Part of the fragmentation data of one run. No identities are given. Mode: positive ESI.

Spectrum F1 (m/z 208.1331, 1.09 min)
{"mass": [151.0753, 208.1331, 105.0699, 133.0647, 163.0752, 91.0542, 79.0544, 165.0910, 103.0541, 181.0861, 149.0600, 163.0388, 123.0805], "rel_int": [9999, 6191, 3015, 2934, 1344, 740, 558, 337, 301, 271, 242, 239, 206]}

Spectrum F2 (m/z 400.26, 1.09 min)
{"mass": [310.1431, 265.0855, 355.2018], "rel_int": [9999, 2920, 1914]}

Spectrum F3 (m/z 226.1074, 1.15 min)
{"mass": [181.0495, 208.0969, 226.1074, 163.0390, 208.1329, 194.1174, 151.0754], "rel_int": [9999, 8100, 1806, 649, 589, 392, 276]}

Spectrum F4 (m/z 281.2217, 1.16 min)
{"mass": [236.1645, 208.1332, 263.2115, 151.0754, 176.1069, 249.1962, 133.0649, 105.0699, 281.2202, 208.0970, 220.1694, 163.0757, 194.1171, 88.1121, 206.1540, 91.0541, 123.0800, 263.1051], "rel_int": [9999, 7377, 7201, 6244, 5815, 2336, 2153, 1494, 1467, 950, 925, 778, 648, 601, 563, 323, 252, 219]}

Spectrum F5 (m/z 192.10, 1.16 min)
{"mass": [192.1017, 119.0492, 123.9644, 165.0547, 149.0598, 147.0440, 119.9937, 146.9803, 91.0541, 146.0597, 133.0648, 105.9539, 132.0648, 166.9451, 147.9579, 168.9792, 100.0755, 99.0444], "rel_int": [9999, 6850, 5620, 4699, 2254, 1741, 999, 740, 602, 390, 384, 311, 270, 244, 230, 229, 218, 216]}

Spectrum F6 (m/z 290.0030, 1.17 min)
{"mass": [290.0031, 244.9456, 262.9561, 216.9509, 245.0182, 246.9612, 90.0463, 120.0571, 89.0385, 244.0152], "rel_int": [9999, 6576, 5605, 4128, 1205, 904, 547, 485, 325, 275]}

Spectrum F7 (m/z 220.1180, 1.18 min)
{"mass": [126.0549, 84.0445, 128.0706, 170.0812, 110.0600, 111.0441, 188.0920, 83.0492, 152.0706, 202.1078, 115.0387, 86.0602, 190.9533, 142.0863, 82.0653, 114.0552, 160.0970, 172.9427], "rel_int": [9999, 6401, 3215, 3215, 1974, 1915, 1428, 1295, 1175, 678, 603, 442, 409, 408, 406, 334, 323, 320]}

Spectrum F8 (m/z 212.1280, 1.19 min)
{"mass": [194.1176, 149.0597, 121.0648, 167.0703, 212.1282, 167.0338], "rel_int": [9999, 5112, 1615, 1095, 578, 563]}

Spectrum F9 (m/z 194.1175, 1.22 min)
{"mass": [194.1178, 149.0598, 121.0648, 135.0440, 167.0702, 151.0753, 107.0491, 91.0541, 148.1119, 108.0807, 176.1069, 95.0490, 103.0542], "rel_int": [9999, 7426, 5688, 1686, 1343, 457, 358, 227, 206, 199, 174, 156, 151]}

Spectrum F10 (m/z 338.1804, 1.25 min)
{"mass": [338.1836, 320.1705, 144.1019, 88.0758, 302.1584, 85.0286, 270.1347, 131.0701, 112.0758, 293.1943, 183.0663, 306.1501, 288.1446, 96.0809, 95.0490, 98.0599, 99.0447, 87.0441], "rel_int": [9999, 4689, 3637, 1703, 846, 826, 810, 528, 488, 459, 380, 326, 320, 262, 253, 247, 245, 242]}

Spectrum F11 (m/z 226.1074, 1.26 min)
{"mass": [208.0968, 181.0495, 163.0389, 135.0440, 165.0546, 226.1075], "rel_int": [9999, 1764, 1150, 279, 260, 238]}

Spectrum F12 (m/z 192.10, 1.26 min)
{"mass": [192.1017, 119.0491, 165.0547, 119.9936, 147.0441, 149.0598, 123.9644, 91.0542, 88.0214, 147.9565, 133.0651, 93.0697], "rel_int": [9999, 7885, 6757, 5815, 2204, 1703, 1481, 483, 455, 399, 245, 175]}

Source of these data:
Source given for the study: environmental samples
Instrument: Q Exactive
Preparation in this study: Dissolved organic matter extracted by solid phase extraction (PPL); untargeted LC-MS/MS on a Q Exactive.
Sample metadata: extract: solid phase extraction PPL; material: coral reef dissolved organic matter (PPL extract); setting: coral reef incubation experiment
Dataset: Coral reef DOM - REACTOME Hawaii 2017
MassIVE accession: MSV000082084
